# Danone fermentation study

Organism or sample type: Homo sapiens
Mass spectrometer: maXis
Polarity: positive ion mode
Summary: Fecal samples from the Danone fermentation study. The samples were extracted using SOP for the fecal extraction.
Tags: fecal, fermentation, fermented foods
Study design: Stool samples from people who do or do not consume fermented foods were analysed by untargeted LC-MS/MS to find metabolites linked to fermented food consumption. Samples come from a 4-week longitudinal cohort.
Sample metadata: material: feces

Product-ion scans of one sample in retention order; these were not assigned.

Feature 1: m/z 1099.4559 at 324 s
peaks = {
    167.082: 0.022,
    207.113: 0.023,
    277.159: 0.023,
    477.265: 0.022,
    537.283: 0.019,
    597.317: 0.024,
    739.327: 0.023,
    799.348: 0.026,
    859.374: 0.067,
    919.390: 0.109,
    920.380: 0.026,
    920.422: 0.028,
    979.409: 0.049,
    980.421: 0.029,
    981.447: 0.025,
    1039.442: 0.095,
    1040.432: 0.049,
    1099.459: 1.000
}

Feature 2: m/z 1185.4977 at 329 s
peaks = {
    167.082: 0.033,
    219.119: 0.015,
    443.259: 0.019,
    503.283: 0.015,
    705.321: 0.026,
    765.333: 0.023,
    825.367: 0.016,
    885.383: 0.015,
    945.411: 0.033,
    1005.434: 0.063,
    1006.440: 0.034,
    1065.450: 0.052,
    1066.456: 0.047,
    1125.470: 0.087,
    1126.480: 0.065,
    1181.572: 0.014,
    1182.542: 0.021,
    1185.499: 1.000
}

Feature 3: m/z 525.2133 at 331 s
peaks = {
    105.031: 0.027,
    123.083: 0.021,
    149.059: 0.056,
    157.081: 0.032,
    178.165: 0.024,
    189.015: 0.036,
    199.163: 0.028,
    222.137: 0.031,
    249.064: 0.023,
    261.110: 0.070,
    269.087: 0.024,
    305.100: 0.096,
    337.095: 0.023,
    403.176: 0.057,
    409.125: 0.122,
    487.311: 0.031,
    523.374: 0.024,
    525.208: 1.000
}

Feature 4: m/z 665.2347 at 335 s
peaks = {
    337.104: 0.806,
    338.109: 0.135,
    351.120: 1.000,
    352.124: 0.189,
    353.125: 0.054
}

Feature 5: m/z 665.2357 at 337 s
peaks = {
    337.104: 0.764,
    338.107: 0.165,
    351.120: 1.000,
    352.123: 0.173
}

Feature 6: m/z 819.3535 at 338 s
peaks = {
    127.153: 0.080,
    133.084: 0.092,
    161.032: 0.127,
    177.114: 0.159,
    183.115: 0.196,
    247.090: 0.084,
    265.106: 0.086,
    459.225: 0.166,
    471.244: 0.077,
    515.157: 0.080,
    519.252: 0.123,
    520.245: 0.077,
    579.266: 0.142,
    605.550: 0.077,
    759.317: 0.206,
    760.332: 0.112,
    815.471: 0.095,
    819.358: 1.000
}

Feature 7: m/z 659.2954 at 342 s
peaks = {
    337.102: 0.178,
    338.109: 0.056,
    345.180: 1.000,
    346.178: 0.125
}

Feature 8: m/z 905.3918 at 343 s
peaks = {
    125.095: 0.067,
    167.083: 0.086,
    203.113: 0.067,
    209.147: 0.062,
    250.047: 0.056,
    291.111: 0.061,
    357.140: 0.065,
    383.243: 0.059,
    407.196: 0.123,
    431.945: 0.059,
    443.349: 0.058,
    545.260: 0.070,
    590.229: 0.056,
    605.299: 0.078,
    735.449: 0.061,
    785.365: 0.101,
    845.381: 0.135,
    905.389: 1.000
}

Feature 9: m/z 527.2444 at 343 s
peaks = {
    85.100: 0.236,
    89.059: 0.121,
    123.078: 0.121,
    133.084: 0.162,
    137.086: 0.134,
    141.161: 0.118,
    149.059: 0.169,
    261.054: 0.124,
    264.139: 0.121,
    265.107: 0.134,
    267.131: 0.127,
    309.090: 0.121,
    375.662: 0.121,
    467.233: 0.229,
    511.377: 0.156,
    525.314: 0.191,
    525.398: 0.127,
    527.246: 1.000
}

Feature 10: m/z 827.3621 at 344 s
peaks = {
    131.080: 0.115,
    185.134: 0.160,
    199.064: 0.153,
    215.188: 0.121,
    225.165: 0.141,
    251.071: 0.115,
    269.152: 0.204,
    296.159: 0.147,
    301.114: 0.115,
    389.190: 0.125,
    513.155: 0.121,
    528.251: 0.147,
    604.867: 0.153,
    742.275: 0.147,
    767.292: 0.125,
    825.437: 0.125,
    825.512: 0.220,
    827.367: 1.000
}

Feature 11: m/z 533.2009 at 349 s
peaks = {
    105.032: 0.149,
    163.075: 0.140,
    362.128: 1.000,
    363.132: 0.118,
    503.138: 0.197,
    504.142: 0.067
}

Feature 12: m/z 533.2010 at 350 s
peaks = {
    105.033: 0.119,
    163.075: 0.135,
    362.127: 1.000,
    363.130: 0.133,
    503.140: 0.168,
    504.139: 0.043
}
